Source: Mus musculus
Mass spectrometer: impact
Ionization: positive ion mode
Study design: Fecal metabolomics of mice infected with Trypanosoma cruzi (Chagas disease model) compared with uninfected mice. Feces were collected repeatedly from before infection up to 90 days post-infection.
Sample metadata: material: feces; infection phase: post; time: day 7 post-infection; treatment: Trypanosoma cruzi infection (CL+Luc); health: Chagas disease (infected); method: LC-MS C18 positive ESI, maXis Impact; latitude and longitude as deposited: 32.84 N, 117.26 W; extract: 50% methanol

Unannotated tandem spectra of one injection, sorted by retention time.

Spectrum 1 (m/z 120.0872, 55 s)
# Big peaks
77.043, 91.059, 95.053, 103.059, 105.049
# Mid-size peaks
102.052, 104.063, 118.069, 120.084
# Small peaks
78.047, 92.062

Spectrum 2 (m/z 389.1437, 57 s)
# Big peaks
120.085, 166.089
# Mid-size peaks
121.088, 162.058, 167.094
# Small peaks
131.053, 149.064

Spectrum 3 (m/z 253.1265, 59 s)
# Big peaks
137.050, 234.954
# Mid-size peaks
118.069, 120.084, 130.090, 134.065, 136.077, 138.054, 144.050, 150.058, 162.057, 208.032, 216.942, 238.007

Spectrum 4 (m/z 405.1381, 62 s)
# Big peaks
120.085, 166.090
# Mid-size peaks
121.089, 149.063, 150.059
# Small peaks
178.053

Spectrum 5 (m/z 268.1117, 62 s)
# Big peaks
120.085, 152.061
# Mid-size peaks
121.089, 135.035, 153.046
# Small peaks
84.086, 103.058, 110.076, 123.047, 137.049, 150.056, 226.013

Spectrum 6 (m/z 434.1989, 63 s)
# Big peaks
127.090, 159.061, 169.101, 201.072, 240.172, 257.200, 272.146, 306.132, 323.159, 374.170, 392.182, 416.182
# Mid-size peaks
235.060, 289.172

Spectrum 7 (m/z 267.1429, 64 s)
# Big peaks
120.085, 152.060
# Mid-size peaks
84.085, 100.080, 103.060, 120.050, 123.049, 135.034, 137.050, 153.043, 166.089, 198.020
# Small peaks
136.061, 267.141

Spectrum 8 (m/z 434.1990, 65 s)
# Big peaks
127.090, 159.063, 169.101, 201.073, 272.144, 323.159, 392.180
# Mid-size peaks
151.090, 235.059, 240.173, 257.199, 306.132, 374.169, 416.181

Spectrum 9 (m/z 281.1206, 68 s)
# Big peaks
120.085
# Mid-size peaks
103.058, 110.076, 121.088, 129.109, 130.088, 136.081, 146.063, 151.127, 188.074, 219.189, 235.181, 263.909
# Small peaks
118.069

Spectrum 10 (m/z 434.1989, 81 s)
# Big peaks
127.091, 169.101, 201.072, 272.145, 306.133, 323.159, 392.180
# Mid-size peaks
159.061, 183.116, 240.174, 257.198, 289.172, 374.170, 416.180

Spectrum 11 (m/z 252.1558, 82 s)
# Big peaks
216.946, 234.953
# Mid-size peaks
84.084, 137.050, 186.935, 198.933, 203.080, 210.017, 235.957

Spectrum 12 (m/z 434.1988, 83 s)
# Big peaks
127.091, 169.100, 201.072, 257.200, 323.159, 392.180
# Mid-size peaks
159.062, 235.059, 240.173, 272.145, 289.172, 306.132, 374.170, 416.179

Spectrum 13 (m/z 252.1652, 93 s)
# Big peaks
216.946, 234.954
# Mid-size peaks
110.075, 137.050, 156.977, 174.985, 198.933, 210.015, 228.030, 235.952, 236.953
# Small peaks
84.049, 234.910

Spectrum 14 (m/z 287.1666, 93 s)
# Big peaks
144.086, 146.064, 188.074
# Mid-size peaks
84.087, 118.069, 130.069, 132.085, 157.078, 159.095, 170.068, 204.002, 222.012, 234.957, 263.907

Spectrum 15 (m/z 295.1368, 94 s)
# Big peaks
120.085
# Mid-size peaks
72.089, 102.061, 103.059, 107.052, 121.088, 130.090, 205.003, 206.120, 222.014, 228.029
# Small peaks
110.074, 223.009

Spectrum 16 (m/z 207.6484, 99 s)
# Big peaks
128.053, 146.063, 162.058, 174.987
# Mid-size peaks
103.057, 118.068, 129.053, 138.970, 144.048, 147.070, 148.043, 156.979, 176.985, 184.974

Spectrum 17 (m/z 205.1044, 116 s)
# Big peaks
118.069, 132.084, 143.076, 144.085, 146.064, 159.096
# Mid-size peaks
115.057, 117.063, 130.069, 142.069, 147.068, 170.066, 184.974, 188.075

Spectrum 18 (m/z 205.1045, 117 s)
# Big peaks
118.069, 132.085, 143.077, 144.085, 146.064
# Mid-size peaks
91.060, 115.058, 117.064, 130.069, 142.069, 159.096, 170.063, 174.989, 188.075

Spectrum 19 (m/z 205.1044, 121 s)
# Big peaks
115.058, 118.069, 132.085, 142.069, 143.077, 144.084, 146.064
# Mid-size peaks
91.059, 117.062, 130.069, 147.068, 159.096, 170.064, 188.074

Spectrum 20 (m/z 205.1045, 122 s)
# Big peaks
118.069, 132.085, 142.069, 143.076, 144.084, 146.064
# Mid-size peaks
91.059, 115.058, 117.063, 119.072, 130.069, 159.095, 170.063, 188.074

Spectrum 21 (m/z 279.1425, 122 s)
# Big peaks
116.074, 119.053, 136.080
# Mid-size peaks
91.057, 118.070, 169.935, 188.977, 230.939, 235.954, 236.951
# Small peaks
84.965, 86.102, 107.054, 168.928

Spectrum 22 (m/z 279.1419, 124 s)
# Big peaks
91.058, 116.076, 136.080
# Mid-size peaks
84.083, 84.965, 100.079, 118.091, 119.052, 137.084, 152.957, 168.927, 170.971, 213.926, 235.956

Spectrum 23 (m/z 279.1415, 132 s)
# Big peaks
91.060, 100.080, 116.075, 118.090, 119.053, 136.079
# Mid-size peaks
84.965, 120.084, 123.083, 137.083, 170.975, 183.914, 235.954, 245.893

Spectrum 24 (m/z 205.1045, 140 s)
# Big peaks
118.069, 132.085, 142.069, 143.076, 144.084, 146.064
# Mid-size peaks
91.059, 115.058, 117.062, 119.072, 130.069, 159.095, 170.063, 188.074

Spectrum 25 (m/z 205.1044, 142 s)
# Big peaks
118.069, 132.085, 142.069, 143.077, 144.084, 146.064
# Mid-size peaks
91.059, 115.059, 117.063, 119.073, 130.069, 159.096, 170.064, 188.074

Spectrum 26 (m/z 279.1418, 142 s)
# Big peaks
100.080, 116.075, 118.090, 119.054, 136.079
# Mid-size peaks
70.072, 91.059, 120.084, 123.083, 137.082
# Small peaks
84.966, 118.069, 128.076, 236.953

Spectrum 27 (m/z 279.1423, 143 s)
# Big peaks
100.080, 116.075, 136.079
# Mid-size peaks
70.072, 91.059, 118.072, 118.090, 119.053, 123.083, 137.081
# Small peaks
82.071, 92.061, 120.085

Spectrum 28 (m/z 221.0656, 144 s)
# Big peaks
108.072, 185.085, 186.094
# Mid-size peaks
107.064, 120.086, 158.073, 159.085, 162.061

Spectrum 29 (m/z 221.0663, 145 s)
# Big peaks
107.064, 108.073, 185.086, 186.093, 221.063
# Mid-size peaks
84.085, 120.085, 146.068, 159.083, 170.076, 187.097
# Small peaks
109.075, 130.068, 194.994

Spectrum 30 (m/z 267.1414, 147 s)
# Big peaks
110.075, 120.084, 166.090
# Mid-size peaks
70.070, 74.064, 84.085, 103.058, 119.053, 130.087, 136.065, 136.078, 156.078, 205.102, 267.139

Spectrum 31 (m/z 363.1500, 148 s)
# Big peaks
260.106, 278.116, 304.094
# Mid-size peaks
84.086, 86.039, 86.102, 110.077, 116.076, 130.087, 136.080, 150.057, 157.100, 261.110, 279.117

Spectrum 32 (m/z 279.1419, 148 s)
# Big peaks
116.075, 136.079
# Mid-size peaks
70.071, 91.059, 119.053, 137.083
# Small peaks
118.092, 120.085, 123.083

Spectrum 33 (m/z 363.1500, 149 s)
# Big peaks
260.107, 278.117, 304.096
# Mid-size peaks
86.040, 86.102, 110.076, 111.059, 136.080, 146.064, 150.056, 167.107, 232.109, 279.119, 305.100

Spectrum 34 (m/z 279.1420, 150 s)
# Big peaks
116.075, 119.053, 136.080
# Mid-size peaks
70.071, 91.059, 137.083

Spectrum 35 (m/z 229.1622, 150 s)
# Big peaks
70.071, 86.101, 116.074
# Mid-size peaks
69.078, 84.086, 110.077, 175.123
# Small peaks
72.087, 87.104, 107.065

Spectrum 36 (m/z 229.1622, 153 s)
# Big peaks
70.071, 86.101, 116.075
# Small peaks
69.075, 72.086, 87.105

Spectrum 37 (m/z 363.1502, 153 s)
# Big peaks
260.105, 278.116, 304.095
# Mid-size peaks
86.041, 205.103, 305.099
# Small peaks
111.060, 113.075, 150.060, 176.072, 232.112, 261.109, 279.119

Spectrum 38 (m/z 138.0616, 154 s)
# Big peaks
78.038, 79.047, 138.059
# Mid-size peaks
80.054, 96.048, 108.048, 124.043
# Small peaks
95.042, 106.032, 111.037, 133.983

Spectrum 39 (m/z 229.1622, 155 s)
# Big peaks
70.071, 86.101, 116.075
# Small peaks
69.074, 117.078

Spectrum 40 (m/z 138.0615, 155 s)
# Big peaks
78.039, 79.047, 96.048, 138.059
# Mid-size peaks
108.049, 124.043
# Small peaks
80.054, 92.054, 106.034, 111.036

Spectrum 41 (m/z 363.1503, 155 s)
# Big peaks
86.101, 260.105, 278.117, 304.095
# Mid-size peaks
84.086, 86.040, 110.076, 120.085, 144.083, 150.058, 167.111, 261.110, 279.126, 305.100

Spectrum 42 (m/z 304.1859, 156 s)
# Big peaks
84.086, 85.034, 86.101, 100.080, 102.095, 123.120, 125.063, 143.073, 145.101, 146.085, 227.095, 245.106
# Mid-size peaks
115.080, 144.105

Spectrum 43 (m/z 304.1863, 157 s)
# Big peaks
85.034, 86.101, 100.080, 102.096, 115.080, 125.064, 132.106, 143.075, 145.100, 227.094
# Mid-size peaks
110.076, 123.122, 144.106, 146.084

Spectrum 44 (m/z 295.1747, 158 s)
# Big peaks
70.070, 84.086, 86.101, 110.075, 136.080, 137.063, 165.059
# Mid-size peaks
119.052, 120.086, 123.046, 129.107, 130.091, 162.059, 206.122

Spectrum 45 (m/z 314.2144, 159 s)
# Big peaks
70.071, 110.075, 156.080, 169.138, 268.205, 314.212
# Mid-size peaks
84.087, 95.064, 111.077, 112.091, 116.075, 120.084, 130.090, 136.081

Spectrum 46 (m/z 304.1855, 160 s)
# Big peaks
85.033, 100.080, 115.079, 125.064, 143.074, 227.094
# Mid-size peaks
86.101, 97.070, 132.105, 137.111, 144.106, 145.102, 146.086, 245.106

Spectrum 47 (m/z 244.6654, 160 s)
# Big peaks
72.087, 84.050, 84.086, 86.100, 102.060, 129.107, 130.091, 147.117, 156.086, 182.067, 215.142
# Mid-size peaks
130.069, 151.046, 170.122

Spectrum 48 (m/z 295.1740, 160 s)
# Big peaks
84.085, 86.102, 136.080, 137.063, 147.117, 165.058
# Mid-size peaks
70.071, 107.053, 110.074, 120.085, 123.048, 130.090, 206.122, 236.132

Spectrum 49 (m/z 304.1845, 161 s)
# Big peaks
85.034, 97.070, 100.080, 115.079, 125.064, 143.075, 227.095
# Mid-size peaks
84.085, 86.101, 137.111, 144.106, 146.084, 245.106, 264.210

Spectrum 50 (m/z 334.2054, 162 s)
# Big peaks
86.102, 102.059, 130.089, 132.106, 175.112
# Mid-size peaks
74.065, 84.086, 112.079, 136.079, 157.100, 173.094, 187.149, 197.131, 233.153

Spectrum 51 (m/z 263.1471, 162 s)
# Big peaks
70.070, 137.064, 170.063, 188.074
# Mid-size peaks
84.049, 84.086, 86.101, 110.076, 120.086, 142.068, 144.085, 146.062, 171.068, 179.073

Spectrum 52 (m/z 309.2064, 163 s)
# Big peaks
137.111, 221.168, 264.210, 266.189, 309.202
# Mid-size peaks
84.087, 86.102, 138.114, 220.185, 222.173, 222.200, 262.195, 265.213, 267.191

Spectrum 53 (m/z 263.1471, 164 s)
# Big peaks
70.072, 120.084, 137.063, 142.068, 170.063, 188.074
# Mid-size peaks
72.086, 84.087, 86.102, 107.056, 110.076, 159.094, 171.068, 197.042

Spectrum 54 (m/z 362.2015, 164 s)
# Big peaks
86.101, 102.060, 132.106, 140.074, 168.071, 197.131, 203.106, 243.137
# Mid-size peaks
84.050, 84.086, 158.082, 159.081, 185.095, 231.101

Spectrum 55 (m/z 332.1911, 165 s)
# Big peaks
86.101, 130.090, 131.085, 132.106, 134.064, 195.079, 217.121, 221.096, 289.144
# Mid-size peaks
136.081, 153.069, 177.106, 180.070, 257.117

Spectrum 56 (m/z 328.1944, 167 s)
# Big peaks
86.102, 110.076, 132.105, 213.126, 217.122, 282.183, 283.186
# Mid-size peaks
70.070, 84.087, 116.076, 130.089, 136.081, 156.081, 162.062

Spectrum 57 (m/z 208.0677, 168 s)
# Big peaks
144.048, 162.059
# Mid-size peaks
116.053, 134.064, 148.043, 163.062

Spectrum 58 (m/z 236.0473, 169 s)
# Big peaks
161.052, 162.059
# Mid-size peaks
116.054, 133.057, 134.063, 144.049, 146.062, 163.062, 176.075, 178.052, 202.021, 210.046, 220.032, 228.057

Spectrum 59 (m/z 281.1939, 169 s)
# Big peaks
86.102, 137.063
# Mid-size peaks
138.067, 162.059
# Small peaks
179.074, 181.052, 214.102, 264.161

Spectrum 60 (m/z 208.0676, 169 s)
# Big peaks
144.048, 162.059
# Mid-size peaks
116.054, 134.064, 148.043, 163.062
